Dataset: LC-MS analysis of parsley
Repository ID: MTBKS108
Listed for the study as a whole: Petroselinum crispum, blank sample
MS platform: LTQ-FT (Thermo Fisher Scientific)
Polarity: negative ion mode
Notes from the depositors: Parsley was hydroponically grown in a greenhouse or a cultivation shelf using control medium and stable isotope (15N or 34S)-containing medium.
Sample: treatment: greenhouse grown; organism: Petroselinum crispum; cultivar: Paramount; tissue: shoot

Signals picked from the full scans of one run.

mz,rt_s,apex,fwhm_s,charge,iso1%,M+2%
581.5831,2931,1.8e4,19,-,-,-
491.2139,2933,7.7e4,16,1,21,-
581.6132,2933,6.3e4,14,-,-,-
526.2242,2933,5.8e4,13,-,-,-
650.0414,2933,5.6e4,16,-,-,-
480.4650,2933,4.4e4,12,-,-,-
1209.3549,2933,3.7e4,11,1,75,-
552.5327,2933,3.6e4,11,-,-,-
929.4249,2933,2.5e4,25,1,45,-
381.0602,2933,2.3e4,26,-,-,-
719.1834,2936,8.0e4,19,1,41,-
613.9264,2936,5.0e4,13,-,-,-
690.6647,2936,4.1e4,16,-,-,-
736.7078,2936,3.8e4,16,-,-,-
1213.2552,2936,2.7e4,11,-,-,-
356.4755,2936,2.2e4,12,-,-,-
809.2142,2936,2.2e4,14,-,-,-
1171.3757,2938,2.6e4,11,-,-,-
1399.3402,2938,2.5e4,11,1,51,-
1348.9374,2938,1.9e4,11,-,-,-
581.6236,2940,5.8e4,16,-,-,-
650.0524,2940,5.1e4,16,-,-,-
613.9385,2940,4.0e4,18,-,-,-
736.7240,2940,3.5e4,11,-,-,-
442.0347,2940,2.6e4,13,-,-,-
334.8796,2940,1.8e4,20,-,-,-
1141.2706,2942,6.9e4,18,1,57,28
371.1716,2942,6.5e4,20,1,22,-
831.3293,2942,4.2e4,13,1,38,-
480.4732,2942,3.9e4,11,-,-,-
417.1772,2942,3.8e4,23,-,-,-
415.1616,2942,3.5e4,18,-,-,-
552.5422,2942,3.3e4,11,-,-,-
381.0658,2942,2.2e4,11,-,-,-
356.4811,2942,2.1e4,11,-,-,-
409.2915,2942,2.0e4,9,-,-,-
679.1327,2945,7.9e4,11,-,-,-
581.6416,2945,3.7e4,9,-,-,-
650.0699,2945,3.3e4,13,-,-,-
613.9557,2945,2.9e4,13,-,-,-
581.5974,2949,4.8e4,13,-,-,-
551.1990,2949,4.2e4,25,-,-,-
650.0222,2949,3.8e4,20,-,-,-
679.3585,2951,6.8e4,13,1,26,-
1135.3533,2951,6.2e4,15,1,58,-
1305.4686,2951,6.0e4,22,1,61,25
581.5886,2951,2.8e4,27,-,-,-
1185.3551,2951,2.7e4,11,1,60,-
526.1994,2951,2.5e4,20,-,-,-
850.0188,2951,2.2e4,14,-,-,-
638.1711,2951,2.2e4,27,-,-,-
505.1932,2951,2.1e4,14,-,-,-
356.4650,2951,2.0e4,11,-,-,-
545.1882,2953,4.6e4,16,-,-,-
1179.3429,2953,4.2e4,14,1,57,-
499.1826,2953,2.9e4,14,-,-,-
679.1172,2956,3.0e4,35,-,-,-
581.6061,2958,4.4e4,9,-,-,-
526.2176,2958,3.7e4,11,-,-,-
613.9171,2958,3.2e4,11,-,-,-
552.5273,2958,2.3e4,13,-,-,-
299.0566,2960,4.1e4,43,-,-,-
135.8333,2963,1.9e4,14,-,-,-
565.1568,2965,5.4e4,19,1,37,-
1359.3751,2965,2.4e4,50,-,-,-
1361.8178,2965,2.3e4,37,-,-,-
679.1329,2967,8.5e4,24,-,-,-
1123.3522,2967,4.3e4,14,1,58,-
526.2497,2967,3.4e4,16,-,-,-
1245.3168,2967,2.8e4,10,1,59,-
567.3390,2967,2.4e4,17,-,-,-
1105.0859,2967,2.3e4,30,-,-,-
1125.3677,2969,5.9e4,17,1,57,-
1127.3830,2969,5.8e4,14,1,59,23
493.2295,2969,5.7e4,14,1,27,-
875.3560,2969,5.3e4,12,1,50,-
526.2341,2969,4.8e4,30,-,-,-
581.6269,2969,4.8e4,21,-,-,-
1107.2407,2969,3.7e4,17,-,-,-
480.4759,2969,3.6e4,32,-,-,-
552.5448,2969,3.1e4,19,-,-,-
993.2897,2969,2.8e4,12,1,51,-
871.3250,2969,2.7e4,14,1,57,-
443.1929,2969,2.3e4,35,-,-,-
442.0339,2969,2.3e4,52,-,-,-
427.1251,2970,7.5e4,16,-,-,-
873.3404,2970,5.5e4,14,1,49,-
447.2238,2970,3.7e4,14,1,18,-
179.0717,2970,3.0e4,19,-,-,-
526.2428,2973,5.0e4,19,-,-,-
650.0630,2973,4.4e4,12,-,-,-
480.4824,2973,3.5e4,22,-,-,-
552.5561,2973,3.1e4,21,-,-,-
736.7347,2973,3.0e4,30,-,-,-
179.0711,2973,2.9e4,21,-,-,-
445.2082,2973,2.9e4,19,-,-,-
947.4503,2975,2.3e4,11,-,-,-
1003.3306,2975,2.0e4,11,-,-,-
593.1518,2977,8.2e4,18,1,30,-
1171.3745,2977,3.7e4,15,1,65,-
919.3458,2977,3.5e4,11,1,40,-
635.1469,2977,3.3e4,15,-,-,-
565.3232,2979,3.6e4,15,-,-,-
531.2089,2979,2.6e4,18,-,-,-
1199.4780,2979,2.3e4,11,-,-,-
1004.2269,2981,8.5e4,22,2,104,-
1329.8030,2981,6.9e4,10,1,46,-
1345.3095,2981,6.5e4,23,-,-,-
723.3840,2981,6.2e4,14,1,36,-
526.2530,2981,4.4e4,6,-,-,-
581.6484,2981,4.3e4,21,-,-,-
575.1416,2981,4.3e4,17,1,26,-
480.4934,2981,3.4e4,22,-,-,-
736.7457,2981,2.7e4,14,-,-,-
519.3177,2981,2.5e4,12,-,-,-
575.1989,2984,5.6e4,16,1,28,-
1314.7980,2984,4.7e4,8,-,-,-
577.2148,2984,4.7e4,21,1,37,-
974.7175,2984,4.1e4,10,-,-,-
613.9541,2984,3.6e4,8,-,-,-
1387.8026,2984,3.1e4,12,2,99,-
533.2245,2984,2.7e4,16,-,-,-
690.6735,2985,3.0e4,14,-,-,-
1032.2217,2987,8.4e4,14,2,83,-
1372.2994,2987,4.1e4,12,2,124,-
1357.2954,2987,2.7e4,12,2,118,-
931.2520,2987,2.4e4,16,1,54,-
1415.8029,2989,6.1e4,10,1,37,-
1400.2956,2989,4.7e4,15,2,131,-
591.1725,2989,4.3e4,17,1,34,-
735.1123,2989,3.9e4,22,-,-,-
765.3553,2989,2.8e4,14,1,36,-
1047.2267,2989,2.4e4,14,2,119,-
409.2081,2989,1.9e4,10,-,-,-
735.1207,2991,6.8e4,22,-,-,-
650.0613,2991,4.3e4,8,-,-,-
675.2680,2991,4.1e4,17,-,-,-
480.4822,2991,3.7e4,8,-,-,-
613.9477,2991,3.6e4,8,-,-,-
442.0439,2991,2.4e4,8,-,-,-
1443.2959,2993,6.2e4,13,2,140,-
1428.2910,2993,4.7e4,17,2,187,-
1385.7933,2993,3.9e4,17,-,-,-
1471.7927,2995,6.5e4,13,1,62,-
526.2259,2995,5.5e4,15,-,-,-
581.6168,2995,5.3e4,15,-,-,-
650.0403,2995,4.7e4,15,-,-,-
1017.2165,2995,4.6e4,28,2,96,-
613.9280,2995,4.2e4,13,-,-,-
480.4681,2995,3.7e4,11,-,-,-
690.6665,2995,3.4e4,17,-,-,-
736.7128,2995,3.4e4,29,-,-,-
552.5364,2995,3.1e4,9,-,-,-
1381.3040,2995,2.7e4,60,-,-,-
442.0302,2995,2.6e4,9,-,-,-
1105.0497,2995,2.4e4,32,-,-,-
147.0317,2995,2.4e4,17,-,-,-
850.0474,2995,2.2e4,30,-,-,-
649.3081,2995,2.2e4,15,1,31,-
269.0459,2995,2.1e4,19,-,-,-
409.2906,2995,2.0e4,51,-,-,-
381.0643,2995,1.9e4,43,-,-,-
789.3313,2995,1.9e4,32,-,-,-
735.1580,2998,4.3e4,17,-,-,-
1193.3576,2998,3.3e4,14,1,51,-
661.2715,2998,2.7e4,19,1,38,-
1247.2962,2998,2.5e4,17,1,56,-
1301.3644,2998,2.2e4,11,1,64,-
334.8734,2998,2.1e4,14,-,-,-
356.4784,2998,2.0e4,13,-,-,-
833.1197,2998,1.9e4,20,-,-,-
521.2246,3000,5.4e4,15,1,28,-
421.2084,3000,5.3e4,12,1,21,-
334.8807,3000,1.8e4,28,-,-,-
356.4832,3000,1.8e4,43,-,-,-
681.1576,3002,4.3e4,25,-,-,-
993.2893,3002,3.6e4,18,1,45,-
1097.4083,3002,3.4e4,18,1,64,25
552.5395,3002,2.5e4,23,-,-,-
1067.2436,3002,2.1e4,14,2,89,-
1024.2418,3002,2.0e4,12,2,122,-
413.2185,3004,4.3e4,18,1,29,-
607.2040,3004,4.1e4,16,1,41,-
545.1307,3004,2.7e4,16,-,-,-
1107.3565,3004,2.6e4,14,1,57,-
1313.3431,3004,2.4e4,16,1,68,-
699.1677,3004,2.4e4,13,2,81,-
526.2468,3004,2.3e4,13,-,-,-
1399.3434,3004,2.1e4,14,1,71,-
381.0706,3004,1.9e4,25,-,-,-
1343.3539,3004,1.8e4,16,1,100,46
729.0977,3006,5.1e4,27,1,39,-
650.0530,3006,3.8e4,28,-,-,-
613.9395,3006,3.2e4,33,-,-,-
736.7245,3006,2.7e4,36,-,-,-
453.1044,3006,2.0e4,18,-,-,-
777.2243,3008,3.4e4,17,1,35,-
767.4101,3010,5.6e4,13,1,38,-
526.2301,3010,3.8e4,18,-,-,-
480.4708,3010,2.8e4,21,-,-,-
442.0369,3010,2.2e4,30,-,-,-
689.1727,3014,4.7e4,16,1,37,-
563.1412,3014,4.1e4,50,1,32,-
593.2820,3014,3.8e4,14,1,26,-
1005.4766,3014,2.2e4,12,-,-,-
607.3342,3014,2.0e4,31,-,-,-
1127.3829,3016,5.1e4,19,1,54,19
875.3550,3016,1.8e4,19,1,39,-
689.3030,3016,1.8e4,16,1,36,-
1183.3734,3018,9.2e4,14,1,76,19
445.2083,3018,6.3e4,16,1,23,-
915.4451,3018,6.0e4,12,1,54,-
591.1724,3018,4.5e4,18,1,31,-
1117.3620,3018,2.8e4,12,1,47,-
941.4610,3018,2.3e4,12,1,48,-
1095.3576,3018,2.3e4,14,1,70,-
1203.3642,3018,2.0e4,14,1,54,-
565.3235,3020,5.4e4,18,1,24,-
1117.5443,3020,4.5e4,12,1,66,23
911.4143,3020,1.8e4,12,-,-,-
489.1983,3022,9.7e4,18,1,21,6
1093.3413,3022,3.0e4,20,1,63,-
1179.3424,3022,2.4e4,12,1,44,-
653.1726,3023,9.8e4,12,1,35,12
607.1671,3023,7.9e4,12,1,31,-
443.1928,3023,5.5e4,20,1,24,-
1343.3164,3023,4.6e4,12,1,56,29
519.3181,3023,3.6e4,18,1,28,-
581.6066,3023,3.3e4,18,-,-,-
526.2185,3023,2.9e4,34,-,-,-
999.2989,3026,4.5e4,12,1,59,-
1257.3183,3026,3.5e4,12,1,65,-
650.0168,3026,3.3e4,12,-,-,-
965.3305,3028,8.3e4,15,1,58,14
681.3702,3028,7.2e4,14,1,32,-
633.1829,3028,5.1e4,18,1,42,-
961.2985,3028,4.8e4,15,1,59,-
1229.4144,3028,2.4e4,10,1,49,-
973.2269,3028,2.2e4,15,-,-,-
480.4868,3028,2.1e4,12,-,-,-
951.1945,3028,2.1e4,17,2,101,-
1125.2731,3030,8.5e4,10,1,60,21
703.2816,3030,3.6e4,17,1,34,-
613.2506,3030,2.9e4,15,1,28,-
753.3912,3030,2.4e4,39,-,-,-
1009.3204,3032,4.2e4,11,1,54,-
842.1734,3034,4.3e4,22,2,89,-
1097.4085,3034,2.9e4,16,1,64,-
373.1872,3034,2.8e4,20,-,-,-
625.3079,3034,2.4e4,13,-,-,-
1210.2473,3034,2.3e4,24,2,87,-
811.4369,3034,2.2e4,13,1,22,-
1427.3054,3034,1.9e4,18,-,-,-
1071.3197,3036,5.6e4,16,1,52,24
1360.2811,3036,4.6e4,18,2,123,-
421.2085,3036,4.2e4,16,-,-,-
999.2800,3036,3.1e4,12,-,-,-
480.4786,3036,2.6e4,15,-,-,-
517.0900,3036,1.9e4,20,-,-,-
939.3150,3039,7.9e4,16,1,53,-
311.0565,3039,7.8e4,20,1,20,-
481.1721,3039,4.7e4,18,1,20,-
1403.2818,3039,4.1e4,14,2,152,-
1144.2276,3039,3.7e4,14,2,124,-
526.2381,3039,3.1e4,34,-,-,-
739.1878,3039,3.0e4,18,1,40,-
565.2144,3039,2.5e4,16,-,-,-
480.4954,3039,2.5e4,21,-,-,-
1159.2341,3039,2.1e4,9,2,114,-
699.1778,3041,4.3e4,24,-,-,-
581.6333,3041,3.9e4,16,-,-,-
526.2447,3041,3.3e4,16,-,-,-
1418.2860,3041,3.2e4,14,2,128,-
650.0634,3041,3.2e4,14,-,-,-
1361.7859,3041,2.8e4,18,-,-,-
613.9468,3041,2.6e4,18,-,-,-
1101.2263,3041,2.1e4,18,2,144,-
1361.2843,3043,5.3e4,16,1,30,-
975.3157,3043,3.5e4,16,1,50,-
1093.2472,3043,3.4e4,16,1,50,29
617.1518,3043,3.3e4,20,-,-,-
697.1622,3043,2.3e4,22,1,32,-
1381.3081,3043,2.2e4,21,-,-,-
885.1729,3043,2.1e4,20,2,90,-
953.3299,3046,3.4e4,13,1,50,-
526.2211,3046,2.8e4,21,-,-,-
581.6101,3046,2.6e4,15,-,-,-
481.2294,3046,2.4e4,15,-,-,-
963.3154,3046,1.9e4,32,1,57,-
843.1761,3046,1.9e4,22,-,-,-
1019.2681,3048,5.0e4,15,1,47,-
908.1940,3048,3.4e4,19,1,72,-
611.2562,3050,5.3e4,15,1,35,-
581.6233,3050,3.5e4,34,-,-,-
690.6780,3050,3.2e4,76,-,-,-
526.2310,3050,3.1e4,38,-,-,-
974.7172,3050,3.1e4,14,-,-,-
480.4730,3050,2.7e4,28,-,-,-
552.5427,3050,2.0e4,36,-,-,-
1234.2734,3050,2.0e4,12,-,-,-
957.2305,3050,2.0e4,14,1,48,-
1167.7505,3050,1.9e4,24,-,-,-
575.1411,3052,7.7e4,21,1,28,-
1033.2839,3052,3.4e4,15,1,50,-
975.2423,3052,2.6e4,18,1,51,-
1019.3403,3052,2.5e4,31,-,-,-
515.1773,3054,8.8e4,14,1,23,-
1097.3721,3054,8.1e4,12,1,55,15
705.2031,3056,4.6e4,14,1,33,-
761.2298,3056,4.1e4,16,1,35,-
905.3663,3056,2.1e4,10,-,-,-
509.2245,3058,8.1e4,18,1,23,-
413.1456,3058,2.5e4,16,-,-,-
597.1828,3060,5.1e4,29,1,28,-
693.2033,3060,2.3e4,14,1,36,-
855.4623,3060,1.9e4,12,1,51,-
735.3073,3062,2.0e4,14,1,39,-
995.3412,3064,2.7e4,12,1,48,-
962.3010,3064,2.1e4,16,1,78,-
489.1981,3065,8.9e4,19,1,20,-
443.1926,3065,5.4e4,16,1,22,-
679.3548,3065,2.7e4,42,1,39,-
650.0280,3065,2.3e4,21,-,-,-
423.2240,3065,2.1e4,19,-,-,-
991.3102,3070,5.0e4,17,1,50,26
1313.2699,3070,4.3e4,21,1,76,30
1253.2849,3070,2.8e4,15,1,63,30
650.0732,3070,2.1e4,19,-,-,-
569.1880,3072,3.4e4,15,1,19,-
581.6120,3072,3.3e4,23,-,-,-
931.2522,3072,2.9e4,17,1,61,-
1071.3002,3072,2.2e4,13,1,42,-
613.9194,3072,2.2e4,44,-,-,-
1381.2727,3072,1.8e4,27,-,-,-
1283.2938,3074,7.0e4,15,1,73,24
1227.2676,3074,5.0e4,41,1,62,27
284.0330,3074,4.3e4,22,1,16,-
435.2240,3074,3.6e4,13,1,24,-
839.3916,3074,2.9e4,24,1,45,-
613.9262,3074,2.4e4,15,-,-,-
690.6644,3074,2.1e4,27,-,-,-
736.7046,3074,2.0e4,23,-,-,-
552.5338,3074,1.9e4,17,-,-,-
1183.3730,3077,6.6e4,15,1,57,26
983.3423,3077,5.4e4,11,1,44,-
481.2295,3077,5.1e4,15,1,21,-
633.1828,3077,4.9e4,22,1,36,-
1121.2759,3077,3.4e4,17,-,-,-
526.2321,3077,2.8e4,15,-,-,-
639.3237,3077,2.5e4,13,1,28,-
729.1880,3077,2.2e4,17,-,-,-
1225.2891,3079,5.1e4,17,1,68,-
650.0378,3079,3.1e4,55,-,-,-
883.2302,3079,2.0e4,26,1,52,-
1223.3841,3081,6.7e4,17,1,66,31
761.2295,3081,3.7e4,13,1,44,-
691.2621,3081,1.9e4,15,1,33,-
816.1993,3085,8.9e4,15,1,46,12
581.6290,3085,3.0e4,21,-,-,-
526.2380,3085,2.9e4,21,-,-,-
613.2506,3087,8.3e4,13,1,29,-
533.2245,3087,5.0e4,25,1,27,-
511.1463,3087,3.8e4,18,1,24,-
650.0603,3087,2.6e4,15,-,-,-
772.2091,3087,1.9e4,18,-,-,-
1364.3173,3087,1.8e4,18,1,71,-
1111.2227,3090,2.4e4,30,1,43,22
1125.3287,3092,3.7e4,15,1,48,28
1021.2627,3092,3.2e4,17,1,54,-
181.0715,3092,2.1e4,443,-,-,-
971.3406,3094,5.2e4,13,1,51,16
593.1514,3094,5.2e4,19,1,30,-
469.2295,3094,4.2e4,15,1,25,-
767.3706,3094,4.1e4,48,1,36,-
581.6377,3094,2.9e4,23,-,-,-
526.2455,3094,2.5e4,28,-,-,-
466.1988,3094,2.2e4,17,1,26,-
547.0981,3094,1.9e4,17,1,38,-
690.6913,3094,1.8e4,23,-,-,-
423.2240,3096,6.1e4,15,1,23,-
647.2924,3096,3.5e4,17,1,30,-
537.1255,3096,1.8e4,19,-,-,-
547.1461,3098,8.7e4,15,-,-,-
699.2509,3098,2.1e4,17,1,43,-
1019.3408,3100,2.4e4,21,-,-,-
613.9528,3100,2.0e4,21,-,-,-
969.2314,3100,2.0e4,21,1,47,-
777.1876,3102,8.0e4,16,1,35,10
651.1514,3102,2.1e4,31,-,-,-
993.2890,3104,3.0e4,36,1,56,-
579.3027,3104,2.1e4,16,1,32,-
769.1616,3104,2.0e4,16,1,41,-
526.2549,3104,1.9e4,23,-,-,-
1121.2772,3106,3.1e4,21,1,52,28
849.2461,3106,2.7e4,15,1,37,-
1033.3399,3106,2.0e4,10,1,42,-
593.2086,3108,2.5e4,17,1,30,-
883.2296,3110,5.1e4,19,1,53,13
397.1507,3112,7.1e4,17,1,20,-
811.2086,3112,3.9e4,15,1,39,10
